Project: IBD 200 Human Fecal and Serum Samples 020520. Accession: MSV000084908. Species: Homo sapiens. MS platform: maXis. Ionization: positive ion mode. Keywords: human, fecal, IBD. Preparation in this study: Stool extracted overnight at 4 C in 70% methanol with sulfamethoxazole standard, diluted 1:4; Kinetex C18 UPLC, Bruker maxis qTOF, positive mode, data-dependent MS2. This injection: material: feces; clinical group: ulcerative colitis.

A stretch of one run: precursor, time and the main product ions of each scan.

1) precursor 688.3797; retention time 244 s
• Ion at 89.060, int. 543
• Ion at 133.086, int. 1000
• Ion at 177.112, int. 628
• Ion at 221.136, int. 157
• Ion at 230.113, int. 174
• Ion at 261.131, int. 316
• Ion at 305.156, int. 604
• Ion at 349.182, int. 472
• Ion at 393.211, int. 242
• Ion at 437.234, int. 152
• Ion at 481.262, int. 354
• Ion at 525.288, int. 227
• Ion at 685.345, int. 144
• Ion at 688.385, int. 270

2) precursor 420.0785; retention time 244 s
• Ion at 131.001, int. 61
• Ion at 180.105, int. 61
• Ion at 276.055, int. 42
• Ion at 298.145, int. 46
• Ion at 302.066, int. 51
• Ion at 340.061, int. 48
• Ion at 356.068, int. 42
• Ion at 357.064, int. 48
• Ion at 384.062, int. 1000
• Ion at 385.060, int. 196
• Ion at 386.071, int. 119
• Ion at 402.076, int. 202
• Ion at 403.077, int. 51
• Ion at 404.089, int. 42

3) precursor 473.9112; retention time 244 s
• Ion at 89.061, int. 159
• Ion at 124.080, int. 107
• Ion at 229.157, int. 114
• Ion at 415.205, int. 89
• Ion at 421.160, int. 138
• Ion at 435.152, int. 118
• Ion at 439.172, int. 178
• Ion at 453.158, int. 132
• Ion at 459.244, int. 104
• Ion at 460.115, int. 129
• Ion at 471.910, int. 424
• Ion at 472.190, int. 171
• Ion at 472.239, int. 364
• Ion at 473.916, int. 1000

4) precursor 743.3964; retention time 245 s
• Ion at 133.089, int. 57
• Ion at 177.114, int. 32
• Ion at 331.177, int. 27
• Ion at 375.204, int. 19
• Ion at 481.262, int. 34
• Ion at 613.348, int. 24
• Ion at 636.151, int. 16
• Ion at 644.015, int. 28
• Ion at 685.362, int. 21
• Ion at 740.390, int. 111
• Ion at 740.906, int. 107
• Ion at 741.392, int. 42
• Ion at 743.402, int. 1000

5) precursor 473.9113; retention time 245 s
• Ion at 113.055, int. 77
• Ion at 182.096, int. 82
• Ion at 229.153, int. 102
• Ion at 240.959, int. 73
• Ion at 303.175, int. 103
• Ion at 421.158, int. 85
• Ion at 427.079, int. 91
• Ion at 439.177, int. 151
• Ion at 439.739, int. 74
• Ion at 471.175, int. 98
• Ion at 471.250, int. 83
• Ion at 471.905, int. 372
• Ion at 472.244, int. 585
• Ion at 473.916, int. 1000

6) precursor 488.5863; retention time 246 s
• Ion at 89.059, int. 70
• Ion at 133.086, int. 51
• Ion at 180.101, int. 63
• Ion at 229.155, int. 66
• Ion at 233.170, int. 112
• Ion at 243.124, int. 51
• Ion at 251.093, int. 48
• Ion at 261.162, int. 164
• Ion at 393.213, int. 45
• Ion at 437.241, int. 48
• Ion at 481.267, int. 70
• Ion at 486.586, int. 326
• Ion at 486.917, int. 282
• Ion at 488.590, int. 1000

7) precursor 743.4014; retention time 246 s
• Ion at 89.060, int. 39
• Ion at 133.086, int. 182
• Ion at 177.117, int. 78
• Ion at 178.113, int. 31
• Ion at 221.139, int. 56
• Ion at 239.152, int. 51
• Ion at 305.157, int. 36
• Ion at 371.227, int. 31
• Ion at 644.002, int. 55
• Ion at 722.372, int. 41
• Ion at 740.389, int. 192
• Ion at 740.896, int. 166
• Ion at 741.388, int. 80
• Ion at 743.404, int. 1000

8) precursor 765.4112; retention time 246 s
• Ion at 89.060, int. 39
• Ion at 133.086, int. 83
• Ion at 177.111, int. 41
• Ion at 283.179, int. 49
• Ion at 328.211, int. 30
• Ion at 504.343, int. 32
• Ion at 572.344, int. 30
• Ion at 622.020, int. 39
• Ion at 643.998, int. 35
• Ion at 762.400, int. 151
• Ion at 762.912, int. 107
• Ion at 763.401, int. 58
• Ion at 763.903, int. 60
• Ion at 765.414, int. 1000

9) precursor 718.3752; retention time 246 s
• Ion at 89.060, int. 263
• Ion at 133.085, int. 615
• Ion at 166.090, int. 81
• Ion at 175.095, int. 78
• Ion at 177.114, int. 429
• Ion at 221.138, int. 216
• Ion at 287.147, int. 149
• Ion at 375.199, int. 122
• Ion at 419.229, int. 87
• Ion at 437.234, int. 93
• Ion at 463.264, int. 107
• Ion at 710.401, int. 184
• Ion at 711.404, int. 112
• Ion at 718.382, int. 1000

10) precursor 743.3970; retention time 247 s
• Ion at 89.060, int. 27
• Ion at 133.086, int. 62
• Ion at 175.097, int. 11
• Ion at 177.113, int. 18
• Ion at 239.152, int. 17
• Ion at 283.173, int. 12
• Ion at 287.144, int. 10
• Ion at 349.185, int. 9
• Ion at 732.406, int. 21
• Ion at 740.395, int. 133
• Ion at 740.897, int. 122
• Ion at 741.393, int. 60
• Ion at 741.894, int. 27
• Ion at 743.403, int. 1000

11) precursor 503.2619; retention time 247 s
• Ion at 89.060, int. 111
• Ion at 133.086, int. 60
• Ion at 166.085, int. 31
• Ion at 261.134, int. 43
• Ion at 305.154, int. 44
• Ion at 393.207, int. 58
• Ion at 437.234, int. 55
• Ion at 444.990, int. 45
• Ion at 461.052, int. 32
• Ion at 488.107, int. 60
• Ion at 500.270, int. 36
• Ion at 501.260, int. 465
• Ion at 501.595, int. 281
• Ion at 503.265, int. 1000

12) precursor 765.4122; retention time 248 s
• Ion at 133.085, int. 110
• Ion at 137.067, int. 31
• Ion at 177.112, int. 106
• Ion at 239.153, int. 30
• Ion at 265.168, int. 45
• Ion at 327.207, int. 38
• Ion at 371.169, int. 30
• Ion at 371.223, int. 35
• Ion at 419.228, int. 60
• Ion at 547.320, int. 38
• Ion at 762.412, int. 126
• Ion at 762.906, int. 88
• Ion at 763.415, int. 112
• Ion at 765.415, int. 1000

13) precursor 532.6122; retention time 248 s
• Ion at 89.060, int. 137
• Ion at 133.089, int. 84
• Ion at 177.114, int. 60
• Ion at 331.159, int. 47
• Ion at 350.879, int. 51
• Ion at 363.090, int. 57
• Ion at 377.163, int. 50
• Ion at 381.110, int. 70
• Ion at 393.212, int. 97
• Ion at 442.891, int. 50
• Ion at 481.260, int. 47
• Ion at 530.608, int. 290
• Ion at 530.944, int. 176
• Ion at 532.618, int. 1000

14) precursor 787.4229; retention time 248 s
• Ion at 58.932, int. 130
• Ion at 133.087, int. 258
• Ion at 177.112, int. 141
• Ion at 319.172, int. 54
• Ion at 338.206, int. 45
• Ion at 393.208, int. 49
• Ion at 644.014, int. 79
• Ion at 685.904, int. 54
• Ion at 784.415, int. 71
• Ion at 784.923, int. 86
• Ion at 785.425, int. 128
• Ion at 787.429, int. 1000

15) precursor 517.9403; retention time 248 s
• Ion at 133.088, int. 86
• Ion at 177.112, int. 51
• Ion at 350.180, int. 43
• Ion at 375.092, int. 51
• Ion at 437.235, int. 66
• Ion at 481.256, int. 107
• Ion at 501.219, int. 38
• Ion at 515.938, int. 417
• Ion at 516.268, int. 309
• Ion at 517.941, int. 1000

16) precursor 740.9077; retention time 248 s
• Ion at 89.061, int. 254
• Ion at 133.086, int. 1000
• Ion at 177.113, int. 479
• Ion at 221.139, int. 133
• Ion at 287.148, int. 174
• Ion at 305.157, int. 168
• Ion at 327.198, int. 151
• Ion at 349.179, int. 134
• Ion at 371.225, int. 188
• Ion at 415.250, int. 158
• Ion at 463.253, int. 147
• Ion at 644.012, int. 148
• Ion at 732.410, int. 127
• Ion at 740.898, int. 708

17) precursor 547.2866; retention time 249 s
• Ion at 133.088, int. 436
• Ion at 180.105, int. 204
• Ion at 205.096, int. 161
• Ion at 221.143, int. 242
• Ion at 243.117, int. 186
• Ion at 371.166, int. 178
• Ion at 380.795, int. 175
• Ion at 393.204, int. 207
• Ion at 469.023, int. 161
• Ion at 473.037, int. 167
• Ion at 481.264, int. 253
• Ion at 532.273, int. 323
• Ion at 545.287, int. 1000
• Ion at 545.623, int. 710

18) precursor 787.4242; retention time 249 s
• Ion at 87.045, int. 29
• Ion at 133.086, int. 113
• Ion at 134.090, int. 39
• Ion at 180.102, int. 42
• Ion at 375.204, int. 29
• Ion at 393.207, int. 27
• Ion at 507.263, int. 26
• Ion at 716.074, int. 28
• Ion at 745.639, int. 28
• Ion at 776.440, int. 36
• Ion at 784.419, int. 136
• Ion at 784.923, int. 106
• Ion at 785.431, int. 50
• Ion at 787.433, int. 1000

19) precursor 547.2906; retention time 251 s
• Ion at 89.058, int. 57
• Ion at 133.085, int. 77
• Ion at 180.101, int. 40
• Ion at 243.128, int. 35
• Ion at 261.142, int. 36
• Ion at 304.169, int. 32
• Ion at 393.210, int. 45
• Ion at 444.948, int. 32
• Ion at 481.260, int. 38
• Ion at 482.264, int. 35
• Ion at 532.266, int. 33
• Ion at 545.285, int. 300
• Ion at 545.624, int. 177
• Ion at 547.290, int. 1000

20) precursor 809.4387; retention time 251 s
• Ion at 133.083, int. 53
• Ion at 177.113, int. 82
• Ion at 327.207, int. 38
• Ion at 455.250, int. 39
• Ion at 481.269, int. 38
• Ion at 525.298, int. 50
• Ion at 595.334, int. 54
• Ion at 622.031, int. 52
• Ion at 798.452, int. 66
• Ion at 799.454, int. 38
• Ion at 806.432, int. 181
• Ion at 806.940, int. 129
• Ion at 807.459, int. 76
• Ion at 809.442, int. 1000

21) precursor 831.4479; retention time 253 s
• Ion at 89.060, int. 85
• Ion at 211.130, int. 45
• Ion at 303.124, int. 50
• Ion at 309.187, int. 49
• Ion at 622.027, int. 50
• Ion at 644.007, int. 49
• Ion at 647.289, int. 52
• Ion at 725.013, int. 49
• Ion at 812.324, int. 46
• Ion at 828.447, int. 96
• Ion at 829.043, int. 111
• Ion at 831.458, int. 1000

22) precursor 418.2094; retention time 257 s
• Ion at 120.082, int. 64
• Ion at 221.110, int. 42
• Ion at 235.124, int. 221
• Ion at 236.126, int. 45
• Ion at 249.140, int. 131
• Ion at 261.100, int. 48
• Ion at 294.136, int. 1000
• Ion at 295.140, int. 283
• Ion at 384.064, int. 254
• Ion at 402.072, int. 50

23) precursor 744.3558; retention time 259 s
• Ion at 124.076, int. 63
• Ion at 180.101, int. 761
• Ion at 181.105, int. 102
• Ion at 303.172, int. 1000
• Ion at 304.175, int. 140
• Ion at 317.113, int. 156
• Ion at 442.194, int. 84
• Ion at 622.025, int. 58

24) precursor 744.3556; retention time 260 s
• Ion at 124.076, int. 43
• Ion at 180.103, int. 671
• Ion at 303.170, int. 1000
• Ion at 304.173, int. 203
• Ion at 317.112, int. 184
• Ion at 318.116, int. 75
• Ion at 442.193, int. 89
• Ion at 644.012, int. 50

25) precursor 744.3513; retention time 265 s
• Ion at 180.103, int. 956
• Ion at 181.104, int. 177
• Ion at 299.107, int. 62
• Ion at 301.170, int. 56
• Ion at 303.169, int. 1000
• Ion at 304.175, int. 367
• Ion at 317.111, int. 177
• Ion at 442.182, int. 75
• Ion at 569.304, int. 82
• Ion at 740.242, int. 53

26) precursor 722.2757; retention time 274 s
• Ion at 130.067, int. 204
• Ion at 303.179, int. 66
• Ion at 468.142, int. 1000
• Ion at 469.141, int. 330
• Ion at 478.202, int. 100
• Ion at 548.539, int. 53
• Ion at 593.223, int. 155
• Ion at 594.228, int. 104
• Ion at 706.363, int. 57

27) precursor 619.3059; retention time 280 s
• Ion at 125.992, int. 43
• Ion at 331.954, int. 72
• Ion at 351.958, int. 53
• Ion at 393.974, int. 136
• Ion at 413.976, int. 124
• Ion at 415.973, int. 126
• Ion at 455.988, int. 145
• Ion at 457.987, int. 61
• Ion at 464.216, int. 44
• Ion at 475.993, int. 195
• Ion at 477.991, int. 385
• Ion at 540.007, int. 1000
• Ion at 541.007, int. 59
• Ion at 558.017, int. 311

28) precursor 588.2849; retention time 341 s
• Ion at 213.164, int. 60
• Ion at 227.143, int. 44
• Ion at 254.041, int. 62
• Ion at 337.251, int. 85
• Ion at 338.256, int. 40
• Ion at 352.112, int. 43
• Ion at 490.297, int. 55
• Ion at 534.257, int. 119
• Ion at 535.259, int. 135
• Ion at 539.763, int. 43
• Ion at 552.272, int. 512
• Ion at 553.276, int. 207
• Ion at 586.260, int. 51
• Ion at 588.292, int. 1000

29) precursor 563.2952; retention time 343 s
• Ion at 319.243, int. 76
• Ion at 337.253, int. 259
• Ion at 338.256, int. 82
• Ion at 490.295, int. 1000
• Ion at 491.298, int. 299
• Ion at 492.300, int. 73
• Ion at 508.309, int. 165
• Ion at 509.311, int. 52
• Ion at 526.315, int. 65
• Ion at 546.252, int. 43
• Ion at 548.299, int. 109
• Ion at 563.299, int. 52

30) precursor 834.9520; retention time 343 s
• Ion at 338.260, int. 48
• Ion at 490.295, int. 676
• Ion at 491.298, int. 242
• Ion at 508.305, int. 513
• Ion at 509.311, int. 184
• Ion at 510.317, int. 69
• Ion at 526.319, int. 569
• Ion at 527.324, int. 323
• Ion at 528.332, int. 53
• Ion at 544.326, int. 1000
• Ion at 545.330, int. 299
• Ion at 546.336, int. 64
• Ion at 566.306, int. 74
• Ion at 582.269, int. 103

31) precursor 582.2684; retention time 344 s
• Ion at 131.001, int. 17
• Ion at 305.172, int. 10
• Ion at 337.243, int. 13
• Ion at 456.307, int. 13
• Ion at 490.291, int. 15
• Ion at 539.254, int. 14
• Ion at 554.809, int. 12
• Ion at 582.272, int. 1000

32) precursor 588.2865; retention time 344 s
• Ion at 135.116, int. 49
• Ion at 180.101, int. 67
• Ion at 227.178, int. 53
• Ion at 319.239, int. 49
• Ion at 337.256, int. 48
• Ion at 534.254, int. 31
• Ion at 535.269, int. 46
• Ion at 552.273, int. 292
• Ion at 553.271, int. 123
• Ion at 554.276, int. 42
• Ion at 558.017, int. 85
• Ion at 584.773, int. 31
• Ion at 586.297, int. 63
• Ion at 588.291, int. 1000

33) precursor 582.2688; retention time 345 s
• Ion at 501.255, int. 26
• Ion at 502.269, int. 31
• Ion at 510.020, int. 22
• Ion at 518.264, int. 25
• Ion at 520.266, int. 51
• Ion at 536.257, int. 22
• Ion at 538.293, int. 80
• Ion at 544.326, int. 25
• Ion at 546.260, int. 40
• Ion at 556.295, int. 27
• Ion at 562.290, int. 24
• Ion at 564.255, int. 32
• Ion at 573.241, int. 29
• Ion at 582.274, int. 1000

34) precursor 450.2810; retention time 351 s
• Ion at 148.038, int. 48
• Ion at 232.134, int. 1000
• Ion at 233.137, int. 152
• Ion at 250.144, int. 947
• Ion at 251.147, int. 99

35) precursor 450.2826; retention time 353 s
• Ion at 232.134, int. 709
• Ion at 233.136, int. 161
• Ion at 250.144, int. 1000
• Ion at 251.147, int. 173
• Ion at 355.267, int. 49
• Ion at 374.023, int. 55
• Ion at 447.247, int. 84

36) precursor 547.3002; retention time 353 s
• Ion at 201.166, int. 196
• Ion at 250.142, int. 164
• Ion at 276.126, int. 130
• Ion at 337.248, int. 279
• Ion at 445.184, int. 136
• Ion at 490.299, int. 309
• Ion at 491.311, int. 218
• Ion at 492.311, int. 1000
• Ion at 503.237, int. 186
• Ion at 510.321, int. 190
• Ion at 528.100, int. 234
• Ion at 532.315, int. 254
• Ion at 545.321, int. 168
• Ion at 545.354, int. 166

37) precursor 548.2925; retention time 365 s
• Ion at 462.998, int. 22
• Ion at 529.107, int. 24
• Ion at 530.284, int. 64
• Ion at 531.263, int. 22
• Ion at 548.299, int. 1000

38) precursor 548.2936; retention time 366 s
• Ion at 154.050, int. 23
• Ion at 236.090, int. 10
• Ion at 469.265, int. 9
• Ion at 492.314, int. 31
• Ion at 508.302, int. 32
• Ion at 509.305, int. 11
• Ion at 510.087, int. 18
• Ion at 530.287, int. 89
• Ion at 531.294, int. 25
• Ion at 532.303, int. 58
• Ion at 533.309, int. 26
• Ion at 538.279, int. 20
• Ion at 546.251, int. 25
• Ion at 548.299, int. 1000

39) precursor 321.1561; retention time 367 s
• Ion at 150.896, int. 211
• Ion at 191.998, int. 214
• Ion at 228.020, int. 220
• Ion at 261.142, int. 237
• Ion at 265.125, int. 183
• Ion at 283.143, int. 177
• Ion at 292.142, int. 1000
• Ion at 301.147, int. 682

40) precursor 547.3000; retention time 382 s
• Ion at 149.133, int. 42
• Ion at 201.165, int. 72
• Ion at 215.180, int. 43
• Ion at 236.091, int. 46
• Ion at 339.269, int. 146
• Ion at 492.312, int. 1000
• Ion at 493.315, int. 332
• Ion at 494.321, int. 60
• Ion at 510.320, int. 84
• Ion at 520.288, int. 95
• Ion at 520.794, int. 92
• Ion at 529.295, int. 56
• Ion at 532.305, int. 171
• Ion at 533.305, int. 51

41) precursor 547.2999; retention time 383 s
• Ion at 201.163, int. 56
• Ion at 236.090, int. 47
• Ion at 330.169, int. 51
• Ion at 339.274, int. 109
• Ion at 340.271, int. 76
• Ion at 492.310, int. 1000
• Ion at 493.314, int. 288
• Ion at 494.319, int. 55
• Ion at 510.317, int. 95
• Ion at 520.293, int. 97
• Ion at 520.788, int. 50
• Ion at 532.305, int. 439
• Ion at 533.305, int. 65
• Ion at 545.340, int. 51

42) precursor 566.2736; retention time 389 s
• Ion at 338.059, int. 58
• Ion at 517.435, int. 43
• Ion at 563.345, int. 51
• Ion at 566.278, int. 1000

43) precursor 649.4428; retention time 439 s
• Ion at 339.241, int. 53
• Ion at 574.578, int. 59
• Ion at 649.452, int. 1000

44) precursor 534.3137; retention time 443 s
• Ion at 262.918, int. 80
• Ion at 354.902, int. 38
• Ion at 381.849, int. 38
• Ion at 516.304, int. 77
• Ion at 531.346, int. 49
• Ion at 534.316, int. 1000

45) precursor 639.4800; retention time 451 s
• Ion at 321.211, int. 231
• Ion at 322.216, int. 43
• Ion at 339.222, int. 992
• Ion at 340.220, int. 87
• Ion at 341.226, int. 53
• Ion at 357.231, int. 1000
• Ion at 358.236, int. 186
• Ion at 375.242, int. 467
• Ion at 376.253, int. 84
• Ion at 377.244, int. 42
• Ion at 639.486, int. 334

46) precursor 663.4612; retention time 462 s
• Ion at 209.077, int. 60
• Ion at 523.370, int. 52
• Ion at 648.391, int. 60
• Ion at 663.462, int. 1000

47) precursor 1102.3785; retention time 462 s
• Ion at 481.365, int. 256
• Ion at 644.013, int. 1000
• Ion at 645.008, int. 131

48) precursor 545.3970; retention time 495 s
• Ion at 236.973, int. 31
• Ion at 543.565, int. 36
• Ion at 545.401, int. 1000

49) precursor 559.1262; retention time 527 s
• Ion at 184.886, int. 48
• Ion at 346.788, int. 54
• Ion at 357.069, int. 48
• Ion at 559.132, int. 1000

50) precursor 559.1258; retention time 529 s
• Ion at 135.079, int. 19
• Ion at 242.853, int. 24
• Ion at 357.067, int. 43
• Ion at 412.157, int. 19
• Ion at 559.130, int. 1000

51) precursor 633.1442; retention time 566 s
• Ion at 99.989, int. 46
• Ion at 284.819, int. 44
• Ion at 371.106, int. 60
• Ion at 633.153, int. 1000

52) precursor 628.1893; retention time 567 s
• Ion at 223.065, int. 426
• Ion at 224.063, int. 161
• Ion at 225.042, int. 140
• Ion at 281.052, int. 119
• Ion at 285.008, int. 300
• Ion at 299.063, int. 308
• Ion at 300.065, int. 122
• Ion at 341.016, int. 155
• Ion at 355.069, int. 1000
• Ion at 356.068, int. 222
• Ion at 357.069, int. 131
• Ion at 371.101, int. 280
• Ion at 373.105, int. 138
• Ion at 429.091, int. 207

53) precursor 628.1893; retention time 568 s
• Ion at 223.065, int. 891
• Ion at 225.041, int. 248
• Ion at 281.050, int. 285
• Ion at 285.008, int. 177
• Ion at 286.016, int. 128
• Ion at 299.061, int. 354
• Ion at 300.059, int. 171
• Ion at 355.070, int. 1000
• Ion at 356.069, int. 355
• Ion at 359.027, int. 279
• Ion at 360.027, int. 148
• Ion at 429.091, int. 265
• Ion at 625.029, int. 261
• Ion at 626.030, int. 166

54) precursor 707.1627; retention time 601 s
• Ion at 107.967, int. 37
• Ion at 188.905, int. 20
• Ion at 224.063, int. 22
• Ion at 225.054, int. 23
• Ion at 356.067, int. 40
• Ion at 357.067, int. 51
• Ion at 358.072, int. 24
• Ion at 372.095, int. 23
• Ion at 431.089, int. 35
• Ion at 674.355, int. 20
• Ion at 707.168, int. 1000

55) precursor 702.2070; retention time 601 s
• Ion at 223.065, int. 668
• Ion at 225.051, int. 205
• Ion at 237.109, int. 212
• Ion at 285.011, int. 205
• Ion at 299.059, int. 486
• Ion at 341.025, int. 201
• Ion at 355.070, int. 1000
• Ion at 356.071, int. 860
• Ion at 357.067, int. 351
• Ion at 359.029, int. 549
• Ion at 371.099, int. 461
• Ion at 372.098, int. 292
• Ion at 429.088, int. 240
• Ion at 430.089, int. 196

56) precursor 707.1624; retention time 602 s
• Ion at 190.901, int. 13
• Ion at 223.068, int. 16
• Ion at 224.065, int. 12
• Ion at 281.054, int. 12
• Ion at 299.068, int. 29
• Ion at 300.063, int. 17
• Ion at 355.069, int. 30
• Ion at 356.067, int. 19
• Ion at 357.066, int. 43
• Ion at 358.079, int. 13
• Ion at 360.034, int. 15
• Ion at 361.025, int. 18
• Ion at 431.084, int. 22
• Ion at 707.169, int. 1000

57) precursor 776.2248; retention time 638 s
• Ion at 223.064, int. 450
• Ion at 224.066, int. 161
• Ion at 281.053, int. 408
• Ion at 283.057, int. 155
• Ion at 299.065, int. 691
• Ion at 300.058, int. 165
• Ion at 355.070, int. 1000
• Ion at 356.075, int. 515
• Ion at 359.033, int. 385
• Ion at 371.104, int. 565
• Ion at 372.100, int. 476
• Ion at 373.105, int. 239
• Ion at 429.087, int. 476
• Ion at 430.088, int. 301

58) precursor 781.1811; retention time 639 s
• Ion at 281.049, int. 25
• Ion at 297.084, int. 21
• Ion at 300.061, int. 25
• Ion at 355.070, int. 107
• Ion at 356.073, int. 72
• Ion at 357.069, int. 53
• Ion at 358.068, int. 35
• Ion at 359.025, int. 29
• Ion at 360.030, int. 24
• Ion at 371.096, int. 30
• Ion at 372.101, int. 24
• Ion at 430.084, int. 20
• Ion at 446.117, int. 22
• Ion at 781.187, int. 1000

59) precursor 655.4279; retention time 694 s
• Ion at 80.948, int. 51
• Ion at 90.977, int. 101
• Ion at 107.968, int. 77
• Ion at 205.044, int. 49
• Ion at 211.073, int. 63
• Ion at 216.921, int. 107
• Ion at 226.949, int. 177
• Ion at 259.021, int. 77
• Ion at 330.854, int. 59
• Ion at 445.263, int. 108
• Ion at 460.296, int. 676
• Ion at 461.303, int. 179
• Ion at 655.430, int. 1000

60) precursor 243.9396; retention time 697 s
• Ion at 73.953, int. 52
• Ion at 107.061, int. 136
• Ion at 107.967, int. 52
• Ion at 115.965, int. 65
• Ion at 116.971, int. 61
• Ion at 124.086, int. 1000
• Ion at 133.977, int. 108
• Ion at 148.087, int. 114
• Ion at 165.110, int. 80
